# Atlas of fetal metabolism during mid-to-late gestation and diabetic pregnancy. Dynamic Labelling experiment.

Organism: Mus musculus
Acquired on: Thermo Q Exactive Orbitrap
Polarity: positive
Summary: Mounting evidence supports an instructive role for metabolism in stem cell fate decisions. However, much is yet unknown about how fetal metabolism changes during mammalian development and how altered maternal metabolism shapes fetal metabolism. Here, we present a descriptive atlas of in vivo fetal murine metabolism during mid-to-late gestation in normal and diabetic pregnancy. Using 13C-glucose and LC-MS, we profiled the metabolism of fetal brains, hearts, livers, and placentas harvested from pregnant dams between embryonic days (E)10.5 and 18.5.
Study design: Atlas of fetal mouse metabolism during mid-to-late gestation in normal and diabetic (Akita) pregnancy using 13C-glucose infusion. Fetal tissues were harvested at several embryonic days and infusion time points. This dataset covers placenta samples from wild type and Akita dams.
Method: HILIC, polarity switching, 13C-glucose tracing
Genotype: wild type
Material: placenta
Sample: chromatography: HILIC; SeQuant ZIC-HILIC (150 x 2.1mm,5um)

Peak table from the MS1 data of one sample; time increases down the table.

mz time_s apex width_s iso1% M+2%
142.026 534 3.7e6 16 2 1
283.045 534 1.3e6 16 4 -
234.077 534 1.3e6 16 7 4
424.063 534 3.5e5 16 - -
353.113 534 3.2e5 16 11 -
250.050 534 2.9e5 16 6 7
131.118 534 2.8e5 10 11 -
114.091 537 4.2e5 26 6 -
164.008 537 3.5e5 19 - -
305.027 537 2.8e5 16 4 -
137.046 537 1.7e5 13 - -
527.157 537 1.5e5 26 24 -
104.107 541 2.5e6 10 - -
276.155 541 2.0e6 13 11 -
113.116 544 2.5e5 42 - -
338.075 550 1.4e5 13 - -
293.097 550 1.4e5 42 12 -
105.110 554 3.2e6 17 2 -
104.111 554 4.2e5 13 - -
104.110 554 4.1e5 13 - -
104.112 554 1.4e5 17 - -
324.058 560 1.6e5 23 9 -
337.171 564 5.2e5 13 13 -
79.022 567 1.1e6 29 - -
310.112 567 3.0e5 13 11 -
309.165 567 2.5e5 16 14 -
508.002 570 9.1e5 16 11 3
529.984 570 1.6e5 16 - -
405.008 576 9.2e5 16 10 3
175.144 576 8.3e5 16 8 -
484.115 576 3.3e5 19 16 7
584.087 576 2.4e5 12 18 -
113.116 576 2.3e5 22 - -
243.026 576 1.9e5 16 7 -
589.043 576 1.9e5 16 17 -
291.129 580 4.0e5 16 10 -
422.035 580 1.5e5 16 - -
364.064 583 5.1e5 16 10 -
152.057 583 1.6e5 16 - -
386.046 586 1.4e5 13 - -
242.641 593 3.9e5 17 24 -
427.094 593 3.8e5 14 14 7
283.018 593 2.3e5 14 - -
112.087 593 2.0e5 14 - -
261.036 593 1.4e5 17 - -
203.150 599 1.5e6 17 8 -
277.102 599 1.3e6 17 11 -
113.116 599 2.1e5 38 - -
276.155 599 1.7e5 17 - -
304.161 599 1.5e5 14 - -
171.113 603 5.3e5 17 - -
112.087 603 3.3e5 31 6 -
95.061 603 1.5e5 126 - -
192.050 610 1.6e5 14 - -
261.036 613 1.7e5 14 - -
710.076 617 2.3e5 21 - -
709.933 617 2.3e5 24 - -
709.790 617 1.6e5 21 9 -
710.219 617 1.5e5 21 - -
160.075 620 1.4e5 10 - -
113.116 627 2.0e5 63 - -
212.095 631 2.0e7 24 7 5
171.113 631 8.7e5 27 9 -
711.125 631 2.6e5 14 - -
613.158 634 9.1e6 13 25 9
307.083 634 2.3e6 13 24 -
79.022 634 1.1e6 68 - -
635.140 634 1.0e6 13 23 10
160.075 634 5.0e5 27 11 -
276.195 634 2.8e5 483 16 -
308.081 634 1.9e5 10 - -
212.087 634 1.5e5 27 - -
189.159 637 3.1e6 17 9 -
234.077 637 1.1e6 150 6 4
556.137 637 1.5e5 13 - -
250.050 641 2.6e5 37 6 6
444.030 644 1.4e5 30 - -
191.139 647 4.9e5 17 9 -
207.134 651 1.4e5 17 8 -
215.016 654 1.4e6 13 7 1
116.071 654 6.1e5 23 5 1
133.097 654 5.1e5 23 5 -
236.998 654 2.1e5 13 7 -
115.087 654 1.6e5 23 6 -
606.083 657 1.5e5 13 19 -
118.086 661 3.8e6 13 5 -
162.112 661 1.4e6 13 8 -
132.077 661 8.2e5 13 - -
258.110 661 5.6e5 13 - -
160.133 661 2.1e5 13 - -
204.123 661 1.8e5 13 - -
130.050 661 1.7e5 13 - -
147.076 661 1.4e5 13 - -
189.134 664 2.5e5 23 8 -
79.022 667 9.1e5 13 - -
161.128 674 3.4e6 16 8 -
130.086 674 5.0e5 16 7 -
137.071 683 7.6e5 16 7 -
104.071 683 1.8e5 26 - -
128.953 683 1.5e5 56 - -
